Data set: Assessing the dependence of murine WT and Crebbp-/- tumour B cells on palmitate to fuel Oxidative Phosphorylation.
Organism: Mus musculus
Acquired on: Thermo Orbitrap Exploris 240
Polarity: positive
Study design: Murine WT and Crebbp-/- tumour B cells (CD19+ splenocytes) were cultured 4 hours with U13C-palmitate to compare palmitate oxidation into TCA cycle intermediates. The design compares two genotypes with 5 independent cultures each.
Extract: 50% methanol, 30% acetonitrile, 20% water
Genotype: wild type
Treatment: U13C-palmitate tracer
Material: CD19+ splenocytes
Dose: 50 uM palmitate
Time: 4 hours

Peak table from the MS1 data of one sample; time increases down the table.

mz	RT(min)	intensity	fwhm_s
498.281	6.08	2.0e5	12
117.068	6.08	1.7e5	8
353.207	6.08	1.2e5	48
309.148	6.08	8.3e4	15
380.337	6.08	5.1e4	38
428.239	6.08	4.6e4	8
147.092	6.09	6.0e5	17
116.068	6.09	3.1e5	5
385.197	6.09	8.2e4	66
116.076	6.09	8.0e4	6
130.159	6.09	6.7e4	21
116.054	6.09	6.5e4	7
355.186	6.09	4.9e4	11
212.110	6.09	4.8e4	8
249.123	6.09	4.6e4	132
330.169	6.11	7.9e4	15
503.124	6.12	1.2e5	10
434.039	6.12	1.2e5	206
474.144	6.12	5.2e4	13
76.076	6.12	4.5e4	6
282.120	6.14	3.7e5	12
447.692	6.14	4.8e4	32
330.264	6.14	4.1e4	20
447.161	6.17	1.1e5	20
505.120	6.17	5.9e4	10
430.597	6.17	4.8e4	25
250.209	6.17	4.6e4	9
515.988	6.17	4.2e4	15
445.165	6.19	1.0e6	86
186.124	6.19	4.8e5	16
323.175	6.19	9.3e4	8
90.091	6.20	6.1e5	561
292.036	6.20	2.5e5	13
163.116	6.20	1.4e5	7
349.994	6.20	6.3e4	13
284.099	6.20	4.8e4	10
368.600	6.20	4.7e4	7
276.196	6.22	2.8e5	224
146.081	6.22	1.2e5	14
294.033	6.22	1.0e5	11
714.030	6.22	6.7e4	12
871.152	6.22	5.1e4	7
343.006	6.23	5.8e4	8
183.996	6.23	4.1e4	10
229.122	6.25	8.5e4	12
290.002	6.25	6.3e4	10
337.125	6.25	6.0e4	11
313.983	6.25	5.1e4	13
345.003	6.26	6.5e4	9
335.128	6.26	6.3e4	12
179.064	6.26	5.7e4	74
277.199	6.26	5.3e4	122
239.164	6.26	4.2e4	37
213.105	6.26	4.2e4	11
112.087	6.28	7.8e5	14
193.095	6.28	1.9e5	11
724.014	6.28	4.3e4	6
212.089	6.29	3.8e5	19
79.230	6.29	9.4e4	6
79.008	6.31	8.4e4	7
229.155	6.31	7.2e4	15
147.092	6.33	5.3e5	29
212.089	6.33	4.6e5	11
182.081	6.33	3.7e5	6
118.086	6.34	7.3e5	14
175.123	6.36	7.6e5	41
79.230	6.36	1.4e5	4
78.786	6.36	5.6e4	8
179.041	6.37	4.7e5	9
79.008	6.37	1.4e5	4
183.085	6.37	8.0e4	8
79.452	6.39	1.4e5	8
212.053	6.40	8.7e4	16
177.043	6.42	7.0e5	10
165.055	6.42	9.6e4	10
333.169	6.42	9.4e4	10
122.081	6.43	1.0e6	9
118.086	6.43	7.3e5	8
119.070	6.43	6.0e4	24
786.165	6.46	5.5e4	6
137.115	6.46	5.1e4	25
312.547	6.50	1.0e5	16
102.091	6.50	9.0e4	7
163.110	6.50	7.3e4	12
212.138	6.50	6.6e4	11
175.132	6.50	4.3e4	12
79.230	6.51	4.2e5	8
212.089	6.51	4.1e5	27
79.452	6.51	3.2e5	7
78.786	6.51	1.8e5	8
313.546	6.51	7.6e4	12
874.573	6.51	4.4e4	6
103.039	6.53	1.6e5	10
871.079	6.54	1.1e5	24
500.055	6.54	4.5e4	12
79.008	6.56	4.1e5	10
713.099	6.56	7.7e4	11
549.065	6.56	7.7e4	11
552.559	6.56	5.6e4	17
181.038	6.57	4.8e5	11
79.674	6.57	2.4e5	10
421.549	6.57	1.0e5	8
712.567	6.57	4.1e4	20
874.074	6.59	2.2e5	16
339.048	6.59	2.2e5	12
417.555	6.59	1.6e5	11
604.065	6.59	1.4e5	17
230.047	6.59	8.9e4	10
416.556	6.59	8.8e4	11
611.055	6.59	6.4e4	10
79.029	6.59	4.8e4	36
725.049	6.59	4.1e4	15
444.057	6.60	5.6e5	16
146.118	6.60	5.3e5	10
607.060	6.60	3.1e5	18
501.054	6.60	3.0e5	13
497.060	6.60	2.7e5	12
419.552	6.60	2.4e5	14
662.061	6.60	2.3e5	15
656.070	6.60	2.1e5	11
450.048	6.60	1.8e5	12
341.045	6.60	1.2e5	10
664.058	6.60	1.2e5	15
311.549	6.60	1.1e5	13
472.555	6.60	1.0e5	16
182.190	6.60	8.6e4	20
471.557	6.60	7.9e4	18
470.558	6.60	7.0e4	18
715.032	6.60	6.3e4	10
869.081	6.60	5.9e4	6
666.055	6.60	5.9e4	13
474.552	6.60	5.3e4	19
390.054	6.60	5.0e4	6
178.268	6.60	4.6e4	9
819.074	6.60	4.5e4	6
554.556	6.60	4.4e4	8
283.050	6.62	9.2e5	12
721.056	6.62	7.6e5	13
446.054	6.62	7.6e5	15
79.230	6.62	5.8e5	8
79.008	6.62	4.9e5	6
79.452	6.62	4.5e5	8
554.057	6.62	4.3e5	19
289.041	6.62	3.7e5	12
660.064	6.62	3.6e5	12
393.051	6.62	3.0e5	13
658.067	6.62	2.9e5	13
391.054	6.62	2.8e5	11
79.674	6.62	2.7e5	5
873.076	6.62	2.3e5	21
872.077	6.62	1.6e5	24
395.048	6.62	1.6e5	13
232.044	6.62	1.3e5	13
337.051	6.62	1.2e5	12
603.066	6.62	1.2e5	12
79.896	6.62	1.1e5	13
366.549	6.62	9.9e4	9
473.554	6.62	8.9e4	8
495.063	6.62	8.2e4	13
870.080	6.62	7.6e4	15
234.041	6.62	7.5e4	11
715.104	6.62	6.5e4	13
715.023	6.62	6.0e4	10
367.547	6.62	5.8e4	9
291.038	6.62	5.8e4	11
363.553	6.62	5.6e4	16
78.564	6.62	5.5e4	11
713.567	6.62	5.4e4	18
714.565	6.62	5.4e4	26
287.044	6.63	8.6e5	15
342.044	6.63	8.1e5	13
181.038	6.63	6.1e5	5
552.060	6.63	5.5e5	17
553.059	6.63	5.0e5	16
551.062	6.63	3.9e5	15
499.057	6.63	3.7e5	14
605.063	6.63	3.2e5	14
445.055	6.63	3.0e5	14
418.554	6.63	2.8e5	9
555.056	6.63	2.7e5	14
606.062	6.63	2.4e5	21
78.786	6.63	2.4e5	8
344.041	6.63	2.2e5	13
550.063	6.63	2.2e5	13
442.060	6.63	2.0e5	10
875.072	6.63	1.9e5	15
556.054	6.63	1.7e5	17
389.056	6.63	1.4e5	9
503.051	6.63	1.3e5	12
365.550	6.63	1.1e5	11
183.035	6.63	9.4e4	10
654.073	6.63	6.2e4	12
553.558	6.63	6.2e4	7
213.016	6.63	5.4e4	8
875.572	6.63	4.4e4	9
420.551	6.65	2.0e5	12
364.552	6.65	1.0e5	12
392.052	6.65	9.5e4	8
314.544	6.65	5.5e4	13
310.550	6.65	5.2e4	22
874.574	6.65	4.9e4	6
505.049	6.65	4.7e4	15
397.045	6.65	4.3e4	17
172.152	6.65	4.1e4	69
199.108	6.67	5.1e4	41
380.149	6.68	1.2e5	9
166.053	6.70	1.1e5	6
168.123	6.70	4.5e4	16
193.095	6.71	1.4e5	7
229.122	6.71	8.9e4	6
144.066	6.71	5.6e4	32
869.155	6.71	4.6e4	7
290.002	6.71	4.1e4	14
186.124	6.73	4.0e5	12
718.023	6.73	2.0e5	7
720.020	6.73	1.6e5	6
716.026	6.73	1.4e5	7
343.006	6.73	7.1e4	12
335.128	6.73	6.7e4	6
345.003	6.73	6.5e4	6
316.069	6.73	5.4e4	36
724.014	6.73	4.4e4	7
294.033	6.74	1.3e5	13
722.017	6.74	9.1e4	7
480.128	6.74	9.0e4	8
714.030	6.74	6.8e4	6
256.166	6.74	5.1e4	65
247.058	6.76	3.7e5	10
349.994	6.76	9.9e4	10
156.984	6.76	7.9e4	22
419.316	6.76	6.1e4	27
226.107	6.76	5.6e4	15
392.288	6.76	4.7e4	9
314.269	6.76	4.2e4	43
239.139	6.77	8.4e5	148
205.068	6.77	1.7e5	19
228.123	6.77	1.4e5	36
269.040	6.77	1.2e5	9
244.191	6.77	1.0e5	150
323.175	6.77	9.7e4	10
353.207	6.77	8.8e4	69
288.144	6.77	7.1e4	31
302.139	6.77	7.0e4	21
368.600	6.77	5.8e4	8
242.158	6.77	5.1e4	47
201.112	6.77	5.0e4	106
197.117	6.77	4.7e4	39
272.113	6.77	4.2e4	15
365.207	6.79	2.7e5	149
314.179	6.79	5.7e4	10
561.082	6.80	4.8e4	6
318.155	6.80	4.7e4	37
520.130	6.82	4.3e4	17
271.227	6.84	4.6e4	14
251.054	6.84	4.4e4	11
433.042	6.84	4.3e4	12
95.061	6.85	1.0e6	13
400.244	6.85	8.2e5	150
186.124	6.85	6.9e5	7
383.218	6.85	6.8e5	150
122.097	6.85	4.9e5	24
292.036	6.85	4.8e5	12
228.196	6.85	4.5e5	496
116.071	6.85	4.3e5	4
204.123	6.85	4.0e5	6
222.113	6.85	3.9e5	127
160.133	6.85	3.8e5	4
192.138	6.85	3.5e5	22
313.176	6.85	2.7e5	147
100.112	6.85	2.5e5	504
503.124	6.85	2.2e5	13
122.081	6.85	2.2e5	18
168.069	6.85	2.1e5	8
333.169	6.85	1.5e5	10
224.128	6.85	1.2e5	68
240.142	6.85	1.2e5	39
220.133	6.85	1.1e5	41
391.284	6.85	1.1e5	90
215.103	6.85	1.0e5	66
370.234	6.85	1.0e5	82
351.992	6.85	7.9e4	9
370.186	6.85	7.4e4	36
80.948	6.85	7.0e4	14
236.128	6.85	6.7e4	11
261.160	6.85	6.5e4	116
366.211	6.85	6.1e4	16
425.363	6.85	5.8e4	19
283.165	6.85	5.7e4	69
475.143	6.85	4.6e4	15
330.264	6.85	4.5e4	16
80.131	6.85	4.4e4	12
253.180	6.85	4.3e4	45
250.144	6.85	4.3e4	18
316.285	6.85	4.2e4	41
328.202	6.85	4.2e4	8
238.107	6.85	4.1e4	28
570.458	6.85	4.1e4	41
175.123	6.87	6.0e5	6
208.133	6.87	7.4e4	39
244.118	6.87	7.1e4	57
474.144	6.87	6.7e4	18
259.092	6.88	1.6e5	7
180.087	6.88	1.1e5	13
261.121	6.88	9.6e4	33
190.107	6.90	5.0e5	14
246.134	6.91	1.0e5	66
227.200	6.91	6.9e4	114
616.177	6.91	6.4e4	20
95.061	6.93	9.8e5	4
596.217	6.93	6.6e4	11
402.144	6.93	6.6e4	19
212.118	6.93	6.3e4	7
515.988	6.93	5.6e4	25
342.202	6.94	6.8e4	33
447.692	6.94	5.7e4	17
149.023	6.94	4.7e4	38
385.129	6.96	7.5e4	11
72.081	6.96	4.8e4	13
243.149	6.96	4.8e4	40
308.197	6.96	4.6e4	40
190.107	6.97	4.6e5	5
371.316	6.97	1.3e5	113
434.039	6.97	9.8e4	35
279.159	6.97	6.5e4	74
289.139	6.97	4.8e4	41
76.076	6.97	4.8e4	37
170.129	6.97	4.6e4	32
154.044	6.97	4.4e4	25
550.709	6.99	9.5e4	33
445.667	6.99	8.9e4	21
383.205	6.99	7.8e4	60
657.256	6.99	7.3e4	26
252.049	6.99	5.7e4	30
486.281	7.01	1.8e5	33
416.028	7.01	8.4e4	33
211.169	7.01	5.8e4	174
174.112	7.01	5.0e4	59
110.060	7.01	4.5e4	57
536.141	7.01	4.5e4	10
166.975	7.02	7.3e4	20
467.147	7.02	7.1e4	23
168.077	7.02	4.2e4	9
212.089	7.04	5.7e5	18
382.201	7.04	4.1e5	59
256.059	7.04	9.5e4	22
182.084	7.04	5.4e4	19
400.888	7.04	4.6e4	14
300.645	7.04	4.1e4	18
95.061	7.05	1.0e6	5
190.107	7.05	4.5e5	9
164.143	7.05	4.2e5	7
147.092	7.05	4.1e5	18
176.092	7.05	1.0e5	90
251.054	7.05	7.9e4	19
123.040	7.05	5.8e4	34
405.173	7.05	5.6e4	32
322.107	7.05	4.1e4	8
339.621	7.07	3.2e5	34
340.619	7.07	4.9e4	32
330.264	7.07	4.6e4	22
275.091	7.08	5.8e4	33
139.050	7.08	5.0e4	55
120.066	7.10	6.9e5	5
186.124	7.10	4.3e5	48
248.113	7.10	7.7e4	11
425.188	7.10	6.0e4	36
442.156	7.10	5.0e4	27
172.110	7.10	4.7e4	44
296.052	7.10	4.2e4	20
236.073	7.11	2.5e5	31
461.139	7.11	1.5e5	24
329.280	7.11	4.8e4	28
291.069	7.13	1.2e5	24
212.034	7.13	7.6e4	21
317.171	7.13	5.9e4	32
89.071	7.13	5.6e4	52
229.143	7.13	4.2e4	36
656.253	7.15	2.5e5	32
316.162	7.15	1.6e5	54
263.074	7.15	7.5e4	15
290.035	7.15	7.4e4	24
406.189	7.15	6.4e4	18
645.127	7.15	6.2e4	28
447.170	7.15	4.9e4	12
658.249	7.15	4.8e4	11
234.084	7.15	4.1e4	4
199.108	7.15	4.1e4	13
250.051	7.16	6.8e5	38
627.116	7.16	8.2e4	33
212.110	7.16	7.8e4	17
336.613	7.16	6.8e4	23
164.029	7.16	6.4e4	8
427.154	7.16	5.9e4	22
212.116	7.16	5.2e4	8
207.065	7.16	4.1e4	16
122.096	7.18	3.8e5	13
241.130	7.18	2.9e5	10
425.179	7.18	2.2e5	37
452.217	7.18	7.4e4	9
106.075	7.18	4.6e4	28
